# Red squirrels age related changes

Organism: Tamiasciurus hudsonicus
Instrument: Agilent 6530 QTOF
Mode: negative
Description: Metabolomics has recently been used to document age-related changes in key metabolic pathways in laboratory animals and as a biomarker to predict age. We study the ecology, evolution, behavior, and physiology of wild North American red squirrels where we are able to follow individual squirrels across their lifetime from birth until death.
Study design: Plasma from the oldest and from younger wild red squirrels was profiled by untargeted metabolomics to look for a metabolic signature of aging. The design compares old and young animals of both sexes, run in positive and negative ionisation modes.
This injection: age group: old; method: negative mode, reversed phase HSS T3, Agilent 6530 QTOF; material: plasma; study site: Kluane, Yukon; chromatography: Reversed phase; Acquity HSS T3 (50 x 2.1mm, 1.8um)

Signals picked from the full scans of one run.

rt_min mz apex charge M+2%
11.56 173.118 3.5e3 - -
11.56 177.055 3.0e3 - -
11.59 243.124 6.2e3 1 -
11.61 199.097 3.0e3 - -
11.62 445.191 1.9e3 1 -
11.63 201.112 1.6e3 - -
11.63 215.869 1.5e3 - -
11.66 407.208 2.6e3 1 -
11.66 525.234 2.1e3 1 -
11.67 397.179 1.8e3 1 -
11.70 345.156 3.9e3 - -
11.73 243.124 5.5e3 - -
11.74 221.841 1.3e3 - -
11.75 509.239 3.8e3 1 -
11.75 359.171 3.6e3 1 -
11.76 207.931 1.6e3 - -
11.78 829.304 4.2e3 1 14
11.80 829.806 3.2e3 2 -
11.81 273.170 2.3e3 - -
11.84 207.051 1.5e3 - -
11.85 203.129 4.2e3 - -
11.92 227.090 4.4e3 1 -
11.92 217.061 1.9e3 - -
11.94 229.109 1.7e3 - -
11.94 219.846 1.6e3 - -
11.95 243.123 1.6e3 - -
11.95 235.925 1.3e3 - -
11.98 245.140 2.1e3 - -
12.00 274.174 1.5e3 - -
12.03 279.067 2.6e3 1 -
12.04 359.128 8.6e3 1 -
12.06 242.945 1.6e3 - -
12.07 389.124 1.3e3 - -
12.10 347.151 4.3e3 1 -
12.13 146.937 1.3e3 - -
12.19 221.946 1.7e3 - -
12.24 273.171 6.5e3 1 -
12.25 413.144 2.9e3 - -
12.25 207.931 1.4e3 - -
12.25 215.869 1.4e3 - -
12.26 225.073 1.7e3 - -
12.27 427.161 5.7e3 1 -
12.27 527.250 5.2e3 1 -
12.32 199.097 8.8e3 1 -
12.32 221.080 1.4e3 - -
12.40 509.237 1.6e3 - -
12.44 341.125 2.3e3 1 -
12.45 171.102 2.7e3 - -
12.45 271.155 1.7e3 - -
12.46 134.866 1.8e3 - -
12.47 527.250 1.6e3 1 -
12.52 209.834 1.4e3 - -
12.55 230.085 1.7e3 - -
12.55 207.051 1.6e3 - -
12.55 417.195 1.3e3 - -
12.58 203.128 3.4e3 - -
12.60 427.160 3.2e3 1 -
12.61 427.162 3.4e3 1 -
12.63 171.103 2.1e3 - -
12.65 413.143 1.7e3 1 -
12.69 541.265 3.5e3 1 9
12.70 525.235 1.5e3 - -
12.72 273.171 2.9e3 1 -
12.75 317.197 2.0e3 - -
12.76 373.151 3.8e3 1 -
12.78 359.172 1.5e3 - -
12.79 507.225 3.3e3 1 -
12.80 329.104 2.8e3 - -
12.81 333.091 2.0e3 1 35
12.82 209.832 1.3e3 - -
12.83 341.125 2.8e3 1 -
12.88 229.144 4.4e3 1 -
12.92 413.145 1.3e3 - -
12.93 359.171 1.5e3 - -
12.94 509.239 1.9e3 1 -
12.95 203.128 1.3e3 - -
12.96 335.171 1.8e3 - -
12.97 335.174 1.8e3 - -
12.97 179.059 1.5e3 - -
12.99 173.118 3.3e3 - -
12.99 385.169 2.0e3 - -
12.99 207.930 1.5e3 - -
13.00 273.170 3.5e3 - -
13.00 201.113 1.8e3 - -
13.00 236.095 1.5e3 - -
13.03 179.064 1.5e3 - -
13.06 190.928 2.0e3 - -
13.09 423.201 2.5e3 - -
13.09 413.174 2.0e3 - -
13.11 265.851 1.4e3 - -
13.12 511.255 2.1e3 - -
13.14 507.223 3.6e3 1 12
13.15 331.149 3.3e3 1 -
13.16 445.208 2.8e3 1 -
13.17 209.094 8.2e3 - -
13.17 530.278 2.0e3 1 -
13.18 313.120 1.8e3 - -
13.18 207.931 1.5e3 - -
13.19 265.850 1.5e3 - -
13.19 223.094 1.5e3 - -
13.20 219.847 1.8e3 - -
13.21 537.234 6.7e3 1 8
13.22 175.023 3.4e3 - -
13.22 342.126 1.5e3 - -
13.25 130.948 1.6e3 - -
13.28 217.060 3.4e3 - -
13.29 200.128 3.8e3 - -
13.30 227.090 5.9e3 1 -
13.30 273.170 2.5e3 - -
13.30 183.102 2.1e3 - -
13.37 219.848 1.4e3 - -
13.43 190.935 2.1e3 - -
13.44 427.162 3.2e3 1 -
13.46 481.173 3.2e3 1 -
13.46 188.950 1.5e3 - -
13.47 175.019 1.6e3 - -
13.51 203.128 2.6e3 1 -
13.52 221.842 1.3e3 - -
13.53 207.836 4.5e3 - -
13.53 223.097 2.3e3 - -
13.54 146.938 1.4e3 - -
13.56 401.210 8.8e3 1 41
13.56 530.279 8.3e3 1 13
13.56 412.241 3.3e3 1 -
13.58 273.171 3.5e3 1 -
13.59 313.119 2.6e3 1 -
13.59 422.181 2.1e3 1 -
13.60 229.145 2.4e3 1 -
13.62 221.843 1.3e3 - -
13.63 257.819 3.3e3 - -
13.63 259.816 1.6e3 - -
13.63 219.846 1.5e3 - -
13.64 175.023 4.2e3 - -
13.64 477.100 1.4e3 1 -
13.65 409.115 8.2e3 1 -
13.65 377.101 2.6e3 1 38
13.65 265.851 1.6e3 - -
13.65 683.257 1.5e3 1 -
13.66 399.083 2.9e3 - -
13.66 165.091 2.6e3 - -
13.66 471.224 2.7e3 1 -
13.66 513.270 2.2e3 - -
13.68 169.086 2.0e3 - -
13.68 173.118 1.6e3 - -
13.71 359.172 4.2e3 1 -
13.71 217.048 2.6e3 - -
13.71 311.900 2.0e3 - -
13.72 149.060 2.0e3 - -
13.72 309.902 1.8e3 - -
13.72 163.075 1.8e3 - -
13.73 279.018 1.5e3 - -
13.74 243.077 1.3e3 - -
13.75 253.105 2.5e3 - -
13.76 349.187 5.9e3 1 -
13.78 187.132 1.4e3 - -
13.81 387.202 6.4e3 1 -
13.82 193.090 5.3e3 - -
13.83 236.078 2.9e3 - -
13.83 967.004 1.9e3 - -
13.83 207.049 1.4e3 - -
13.86 375.181 3.2e3 - -
13.88 409.118 2.7e3 1 -
13.88 493.244 2.1e3 - -
13.90 219.847 1.8e3 1 -
13.91 385.186 5.3e3 1 -
13.94 346.222 1.4e3 - -
13.95 207.931 1.4e3 - -
13.96 411.090 2.7e3 - -
13.96 130.949 1.8e3 - -
14.01 134.867 1.8e3 - -
14.01 381.227 1.5e3 1 -
14.01 263.071 1.8e3 - -
14.02 513.271 2.6e3 1 -
14.02 225.112 1.8e3 - -
14.02 242.945 1.7e3 - -
14.03 493.155 2.2e3 - -
14.04 331.191 3.0e3 1 -
14.04 475.195 2.1e3 1 -
14.04 486.068 1.4e3 - -
14.05 130.947 2.7e3 - -
14.06 424.198 4.8e3 1 -
14.06 273.173 1.3e3 - -
14.08 229.144 2.6e3 1 -
14.10 242.946 1.6e3 - -
14.11 493.245 8.5e3 1 8
14.11 259.816 1.5e3 - -
14.13 343.144 1.9e3 - -
14.13 509.240 1.7e3 1 25
14.13 265.852 1.6e3 - -
14.14 431.228 1.4e3 1 -
14.15 157.086 5.8e3 1 -
14.16 221.844 1.3e3 - -
14.17 349.201 1.9e3 1 -
14.21 235.925 1.3e3 - -
14.23 231.160 3.0e3 1 -
14.26 269.839 1.3e3 - -
14.27 242.945 1.7e3 - -
14.28 207.050 1.3e3 - -
14.31 427.163 1.3e3 1 -
14.31 265.851 1.4e3 - -
14.34 213.113 4.0e3 1 -
14.35 228.160 1.7e3 - -
14.36 246.154 2.2e3 - -
14.36 667.334 2.1e3 - -
14.37 327.145 3.8e3 1 -
14.39 351.219 1.4e3 - -
14.40 351.215 1.4e3 - -
14.41 209.834 1.7e3 - -
14.44 521.240 2.6e3 1 -
14.48 173.118 4.2e3 - -
14.51 130.946 2.5e3 - -
14.51 263.071 1.9e3 - -
14.58 178.977 2.6e3 - -
14.59 639.340 1.3e3 - -
14.60 377.196 4.0e3 1 -
14.60 347.187 2.6e3 1 -
14.60 134.869 1.5e3 - -
14.61 539.250 2.5e3 1 12
14.63 465.178 3.0e3 1 -
14.64 229.144 6.5e3 1 -
14.64 327.145 3.8e3 1 -
14.66 667.334 5.3e3 1 11
14.68 134.869 1.5e3 - -
14.69 519.186 4.2e3 1 11
14.71 207.051 1.4e3 - -
14.80 387.202 1.6e3 1 -
14.81 221.082 7.3e3 1 -
14.81 449.181 1.4e3 - -
14.81 134.866 1.7e3 - -
14.85 511.255 3.8e3 1 15
14.88 207.931 1.5e3 - -
14.89 613.111 7.6e3 1 39
14.89 653.354 3.9e3 1 -
14.89 207.138 1.4e3 - -
14.90 957.971 1.3e3 - -
14.91 429.212 1.9e3 - -
14.92 514.284 1.8e3 - -
14.93 190.928 2.2e3 - -
14.95 207.049 1.3e3 - -
14.96 349.187 3.7e3 1 -
14.96 171.102 2.4e3 - -
14.99 467.193 8.4e3 1 7
14.99 233.095 2.0e3 - -
15.01 387.202 4.2e3 1 -
15.02 511.255 3.7e3 1 -
15.03 248.961 1.4e3 - -
15.06 451.101 1.3e3 - -
15.06 183.102 3.7e3 1 -
15.07 345.156 2.5e3 1 -
15.08 197.118 1.4e3 - -
15.09 237.111 1.9e3 - -
15.11 226.145 2.2e3 - -
15.11 530.280 2.1e3 - -
15.12 207.931 1.4e3 - -
15.16 361.203 1.4e3 - -
15.18 351.216 1.5e3 1 -
15.18 427.191 1.5e3 1 -
15.19 351.219 2.0e3 1 -
15.19 427.197 1.9e3 1 -
15.19 269.839 1.7e3 - -
15.20 251.096 3.2e3 - -
15.20 134.865 1.6e3 - -
15.20 365.124 1.5e3 - -
15.20 267.848 1.4e3 - -
15.21 359.186 4.5e3 - -
15.21 219.847 2.0e3 - -
15.21 129.091 1.7e3 - -
15.21 359.104 1.3e3 - -
15.21 297.132 7.8e3 1 -
15.21 345.169 6.7e3 1 -
15.21 287.102 2.1e3 - -
15.21 265.851 1.8e3 - -
15.26 221.118 5.6e3 1 -
15.26 242.948 1.5e3 - -
15.26 509.239 2.1e3 1 -
15.27 187.133 3.5e3 1 -
15.27 289.109 1.9e3 - -
15.30 193.087 2.5e3 - -
15.30 441.176 2.2e3 1 -
15.31 441.179 2.4e3 - -
15.31 396.216 1.7e3 - -
15.31 289.115 1.3e3 - -
15.31 428.225 2.4e3 - -
15.31 291.159 2.2e3 1 -
15.32 418.198 1.5e3 1 38
15.33 242.944 1.5e3 - -
15.36 329.161 4.8e3 1 -
15.42 242.946 1.8e3 - -
15.44 399.195 1.8e3 1 47
15.45 409.222 2.1e3 1 16
15.45 207.051 1.4e3 - -
15.46 199.134 2.4e3 - -
15.46 421.151 3.1e3 1 -
15.46 257.174 1.8e3 - -
15.50 521.201 2.1e3 1 -
15.51 269.140 4.8e3 1 -
15.51 251.092 2.5e3 - -
15.51 531.222 1.5e3 1 -
15.56 271.155 1.8e3 - -
15.56 305.161 1.4e3 - -
15.57 146.937 1.5e3 - -
15.59 129.128 1.9e3 - -
15.60 391.212 6.7e3 1 7
15.61 381.184 3.3e3 1 -
15.61 313.120 2.8e3 1 -
15.61 174.956 7.3e3 - -
15.62 173.118 8.8e3 1 -
15.65 359.186 4.6e3 1 -
15.67 509.237 1.4e3 - -
15.68 351.151 1.3e3 - -
15.71 227.128 7.1e3 - -
15.71 467.193 4.4e3 1 -
15.72 569.201 1.3e3 1 -
15.74 357.156 2.3e3 1 -
15.75 511.172 2.0e3 - -
15.76 521.202 4.7e3 1 -
15.76 582.273 1.6e3 1 -
15.76 441.177 3.0e3 1 -
15.77 219.848 1.6e3 - -
15.78 511.251 1.3e3 1 -
15.80 313.119 4.7e3 1 -
15.80 387.204 1.5e3 - -
15.82 427.198 2.1e3 - -
15.83 291.067 6.6e3 1 -
15.83 411.238 2.9e3 1 -
15.84 401.213 2.1e3 - -
15.84 317.161 1.7e3 - -
15.84 533.241 1.4e3 - -
15.86 207.052 1.3e3 - -
15.90 512.268 4.5e3 1 -
15.91 509.240 1.7e3 1 -
15.91 269.139 1.4e3 - -
15.92 371.255 2.5e3 1 -
15.92 242.949 1.6e3 - -
15.92 272.168 1.5e3 - -
15.92 209.155 1.6e3 - -
15.92 321.132 1.4e3 - -
15.93 289.122 1.6e3 - -
15.96 285.077 2.3e3 1 -
15.96 521.202 2.2e3 1 -
15.98 257.175 2.0e3 - -
16.01 495.261 1.3e3 1 -
16.03 331.155 4.4e3 1 -
16.03 263.071 1.5e3 - -
16.05 243.076 2.5e3 - -
16.05 207.930 1.4e3 - -
16.07 497.275 1.5e3 1 -
16.07 271.191 1.4e3 1 -
16.08 469.209 7.4e3 1 -
16.10 253.143 5.3e3 - -
16.15 545.203 9.2e3 1 -
16.16 513.271 1.4e3 - -
16.18 257.176 4.2e3 1 -
16.18 512.268 3.7e3 - -
16.19 511.255 2.7e3 - -
16.20 497.276 3.7e3 1 -
16.20 514.283 3.6e3 1 -
16.21 427.198 6.2e3 1 -
16.26 346.257 1.8e3 - -
16.26 371.255 1.3e3 1 -
16.27 345.228 2.2e3 - -
16.27 409.224 1.8e3 - -
16.28 409.221 1.5e3 - -
16.30 401.216 1.9e3 - -
16.33 209.834 1.6e3 - -
16.33 146.938 1.4e3 - -
16.35 491.302 8.6e3 1 11
16.35 559.289 1.3e3 - -
16.38 775.679 3.5e3 1 -
16.39 134.891 1.6e3 - -
16.47 363.217 2.2e3 1 -
16.47 219.848 1.8e3 - -
16.49 523.218 3.7e3 1 -
16.50 493.243 1.7e3 - -
16.50 267.114 1.4e3 - -
16.52 374.255 2.3e3 1 -
16.55 207.051 1.5e3 - -
16.56 275.166 3.7e3 1 -
16.58 134.864 1.7e3 - -
16.60 255.159 2.5e3 - -
16.60 217.863 1.4e3 - -
16.61 427.199 1.5e3 1 -
16.67 257.176 2.9e3 1 -
16.67 511.255 2.6e3 1 -
16.69 242.945 1.8e3 - -
16.71 211.133 2.4e3 1 -
16.71 213.149 1.9e3 - -
16.72 229.144 3.5e3 - -
16.72 267.115 2.6e3 - -
16.72 215.165 1.4e3 - -
16.73 365.231 1.8e3 - -
16.75 239.129 7.5e3 1 -
16.75 227.129 1.3e3 - -
16.76 399.233 1.6e3 1 -
16.77 343.194 1.9e3 - -
16.78 231.160 1.6e3 - -
16.81 242.945 1.9e3 - -
16.81 265.850 1.3e3 - -
16.82 637.359 4.0e3 1 11
16.82 248.962 1.3e3 - -
